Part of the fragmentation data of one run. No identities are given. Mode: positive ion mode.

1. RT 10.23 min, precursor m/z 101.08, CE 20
HIGH (>20%): 84.05

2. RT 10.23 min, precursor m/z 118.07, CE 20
HIGH (>20%): 72.06 / 74.06 / 76.04 / 101.04 / 118.07 / 118.09

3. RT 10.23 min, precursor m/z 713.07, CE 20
HIGH (>20%): 177.05 / 179.05 / 336.06 / 338.06 / 340.05 / 342.05 / 391.06 / 393.06 / 444.07 / 446.06 / 448.06 / 497.07 / 499.07 / 501.06

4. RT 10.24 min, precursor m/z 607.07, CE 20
HIGH (>20%): 169.07 / 315.13

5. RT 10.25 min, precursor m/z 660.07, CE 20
HIGH (>20%): 338.05 / 340.06

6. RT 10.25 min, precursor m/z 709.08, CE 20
HIGH (>20%): 177.05 / 179.05 / 336.06 / 338.06 / 340.05 / 389.06 / 391.06 / 393.06 / 442.07 / 444.06 / 446.06 / 497.07 / 499.07
MID (5-20%): 71.04

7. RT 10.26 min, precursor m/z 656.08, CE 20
HIGH (>20%): 336.06

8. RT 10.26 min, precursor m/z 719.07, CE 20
HIGH (>20%): 179.05 / 338.06 / 340.06 / 342.05 / 344.05 / 395.05 / 448.06 / 450.06 / 501.06 / 503.06 / 505.06
MID (5-20%): 181.04 / 393.06 / 397.05

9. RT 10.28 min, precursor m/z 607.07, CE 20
HIGH (>20%): 338.06 / 340.06

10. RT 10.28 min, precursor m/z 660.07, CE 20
HIGH (>20%): 338.06 / 340.06

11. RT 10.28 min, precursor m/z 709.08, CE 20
HIGH (>20%): 177.05 / 179.05 / 336.06 / 338.06 / 340.05 / 389.06 / 391.06 / 393.06 / 442.07 / 444.07 / 446.06 / 497.07 / 499.07
MID (5-20%): 495.07

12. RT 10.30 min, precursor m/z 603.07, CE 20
HIGH (>20%): 311.56

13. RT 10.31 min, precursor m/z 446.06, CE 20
HIGH (>20%): 177.05 / 179.05

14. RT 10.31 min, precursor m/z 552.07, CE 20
HIGH (>20%): 71.04 / 177.05 / 179.05 / 311.56 / 312.56 / 336.06 / 337.06 / 338.06 / 339.06 / 340.05 / 342.05 / 365.56 / 366.56 / 446.06

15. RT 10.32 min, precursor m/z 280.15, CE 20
HIGH (>20%): 72.08 / 150.08 / 216.13 / 244.12 / 262.14
MID (5-20%): 84.09 / 118.09 / 130.09 / 161.07 / 203.06 / 263.14

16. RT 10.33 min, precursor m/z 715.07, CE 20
HIGH (>20%): 177.05 / 179.05 / 338.06 / 340.05 / 342.05 / 391.06 / 393.06 / 395.06 / 444.07 / 446.06 / 448.06 / 499.06 / 501.06 / 503.06

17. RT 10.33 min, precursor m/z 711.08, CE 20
HIGH (>20%): 177.05 / 179.05 / 336.06 / 338.06 / 340.06 / 391.06 / 393.06 / 444.07 / 446.06 / 497.07 / 499.07 / 501.06 / 552.07
MID (5-20%): 419.56

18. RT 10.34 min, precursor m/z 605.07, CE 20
HIGH (>20%): 338.06 / 340.06

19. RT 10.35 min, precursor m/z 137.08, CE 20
HIGH (>20%): 94.07 / 137.08

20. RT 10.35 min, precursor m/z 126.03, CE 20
HIGH (>20%): 83.06 / 84.05

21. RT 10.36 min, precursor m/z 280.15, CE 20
HIGH (>20%): 72.08 / 118.09 / 150.08 / 216.13 / 244.13 / 262.14
MID (5-20%): 84.08 / 87.03 / 102.10 / 130.09 / 198.12 / 263.14

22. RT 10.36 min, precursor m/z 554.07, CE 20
HIGH (>20%): 71.04 / 177.05 / 179.05 / 311.56 / 312.55 / 336.06 / 338.06 / 339.06 / 340.06 / 341.06 / 365.56 / 366.56 / 393.06 / 444.07

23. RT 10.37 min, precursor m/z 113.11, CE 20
HIGH (>20%): 70.07 / 113.11

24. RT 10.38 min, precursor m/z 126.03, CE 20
HIGH (>20%): 83.06 / 84.05 / 108.02 / 126.03

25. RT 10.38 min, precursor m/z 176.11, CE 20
HIGH (>20%): 70.07 / 113.08 / 159.08
MID (5-20%): 114.06 / 115.09 / 116.08
LOW (<5%): 71.07 / 160.09

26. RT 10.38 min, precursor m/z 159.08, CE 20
HIGH (>20%): 70.07 / 113.08

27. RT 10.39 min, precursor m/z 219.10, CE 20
HIGH (>20%): 84.05 / 85.03 / 90.06 / 130.06

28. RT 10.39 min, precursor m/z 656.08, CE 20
HIGH (>20%): 338.06

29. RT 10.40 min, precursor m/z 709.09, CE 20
HIGH (>20%): 177.05 / 179.05 / 336.06 / 338.06 / 340.05 / 391.06 / 393.06 / 442.07 / 444.07 / 446.06 / 497.07 / 499.07
MID (5-20%): 389.06 / 418.56

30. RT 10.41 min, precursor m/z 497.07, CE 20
HIGH (>20%): 177.05

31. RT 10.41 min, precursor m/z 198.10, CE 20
HIGH (>20%): 85.03

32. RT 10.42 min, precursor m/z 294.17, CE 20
HIGH (>20%): 86.10 / 230.15 / 258.14 / 276.15
MID (5-20%): 88.04 / 132.11 / 161.07 / 212.14 / 277.16

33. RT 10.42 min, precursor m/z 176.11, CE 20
HIGH (>20%): 70.07 / 113.08 / 159.08
MID (5-20%): 114.06 / 115.09 / 116.08
LOW (<5%): 71.07 / 114.08 / 160.09

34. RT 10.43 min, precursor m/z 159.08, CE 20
HIGH (>20%): 70.07 / 113.08
MID (5-20%): 114.06 / 159.08

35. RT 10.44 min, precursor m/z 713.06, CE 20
HIGH (>20%): 177.05 / 179.05 / 336.06 / 338.06 / 340.05 / 342.05 / 391.06 / 393.06 / 444.07 / 446.06 / 448.06 / 497.07 / 499.07 / 501.06

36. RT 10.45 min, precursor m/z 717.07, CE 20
HIGH (>20%): 179.05 / 338.06 / 340.05 / 342.05 / 393.06 / 395.05 / 446.06 / 448.06 / 450.06 / 501.06 / 503.06
MID (5-20%): 177.05 / 181.04 / 499.07

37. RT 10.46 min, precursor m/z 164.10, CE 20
HIGH (>20%): 120.09 / 162.12

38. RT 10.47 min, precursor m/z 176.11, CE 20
HIGH (>20%): 70.07 / 113.08 / 159.08
MID (5-20%): 114.06 / 115.09 / 116.08
LOW (<5%): 71.07 / 114.08 / 160.09

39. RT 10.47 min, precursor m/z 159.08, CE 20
HIGH (>20%): 70.07 / 113.08
MID (5-20%): 114.06 / 159.08
LOW (<5%): 71.07 / 96.05 / 114.08

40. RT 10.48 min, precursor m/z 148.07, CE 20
HIGH (>20%): 84.05 / 130.06
MID (5-20%): 85.05 / 102.06
LOW (<5%): 85.03 / 101.07

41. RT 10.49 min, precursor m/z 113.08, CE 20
HIGH (>20%): 70.07

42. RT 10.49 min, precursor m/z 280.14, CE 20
HIGH (>20%): 72.08 / 216.13 / 244.12 / 262.14
MID (5-20%): 84.08 / 85.03 / 114.10 / 118.09 / 130.09 / 161.07 / 198.12 / 217.13 / 234.14 / 263.14

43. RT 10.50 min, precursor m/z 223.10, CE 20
HIGH (>20%): 85.03 / 97.03

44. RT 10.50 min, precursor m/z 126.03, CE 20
HIGH (>20%): 126.03

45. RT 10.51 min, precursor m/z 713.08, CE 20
HIGH (>20%): 177.05 / 179.05 / 336.06 / 338.06 / 340.06 / 342.05 / 391.06 / 393.06 / 444.06 / 446.06 / 448.06 / 497.07 / 499.07 / 501.06

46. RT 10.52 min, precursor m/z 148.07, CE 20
HIGH (>20%): 84.05
MID (5-20%): 102.06 / 130.06
LOW (<5%): 85.03 / 85.05

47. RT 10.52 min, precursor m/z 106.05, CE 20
HIGH (>20%): 88.04

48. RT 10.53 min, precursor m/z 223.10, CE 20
HIGH (>20%): 69.04 / 85.03 / 97.03 / 103.05 / 144.07

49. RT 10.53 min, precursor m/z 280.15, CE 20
HIGH (>20%): 72.08 / 133.07 / 216.13 / 244.12 / 262.14
MID (5-20%): 84.05 / 84.09 / 114.10 / 118.09 / 127.04 / 130.09 / 148.07 / 198.12 / 263.14

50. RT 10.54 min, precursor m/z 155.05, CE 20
HIGH (>20%): 70.07

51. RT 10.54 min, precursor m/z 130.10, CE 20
HIGH (>20%): 74.03 / 84.05 / 87.06
MID (5-20%): 70.03 / 116.04 / 130.06
LOW (<5%): 70.07 / 85.03 / 85.05 / 86.10 / 88.04

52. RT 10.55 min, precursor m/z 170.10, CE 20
HIGH (>20%): 96.07 / 109.08 / 124.09
MID (5-20%): 83.06 / 97.08 / 125.10 / 170.10

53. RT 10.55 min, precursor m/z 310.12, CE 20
HIGH (>20%): 97.03 / 130.06 / 274.10 / 292.11
MID (5-20%): 84.05 / 114.06 / 126.06 / 133.07 / 148.07 / 208.07 / 226.08 / 246.11 / 273.12 / 293.11

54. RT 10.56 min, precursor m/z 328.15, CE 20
HIGH (>20%): 120.09 / 130.05 / 148.07 / 166.09 / 223.10 / 264.13 / 292.12 / 310.14 / 311.14

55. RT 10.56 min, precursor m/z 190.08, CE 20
HIGH (>20%): 84.05 / 102.06 / 130.05

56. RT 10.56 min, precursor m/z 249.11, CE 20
HIGH (>20%): 84.05 / 102.06 / 120.07 / 216.09 / 234.10

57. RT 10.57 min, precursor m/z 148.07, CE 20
HIGH (>20%): 84.05 / 102.06
MID (5-20%): 130.06
LOW (<5%): 85.03 / 85.05

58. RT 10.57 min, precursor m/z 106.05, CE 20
HIGH (>20%): 70.03 / 88.04 / 106.05

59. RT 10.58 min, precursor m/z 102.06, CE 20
HIGH (>20%): 84.05

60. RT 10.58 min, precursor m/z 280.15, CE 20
HIGH (>20%): 72.08 / 118.09 / 133.07 / 216.13 / 244.12 / 262.14
MID (5-20%): 84.08 / 97.03 / 127.04 / 130.09 / 148.07 / 198.12 / 234.14 / 263.14

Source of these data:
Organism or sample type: Homo sapiens
Instrument: Bruker Impact II QqTOF
Sample: method: HILIC; SeQuant ZIC-pHILIC Column; Bruker Impact II QqTOF; material: serum; clinical group: decompensated NAFLD-related cirrhosis; chromatography: HILIC; SeQuant ZIC-pHILIC Column
Title: Cirrhosis-related metabolomics study
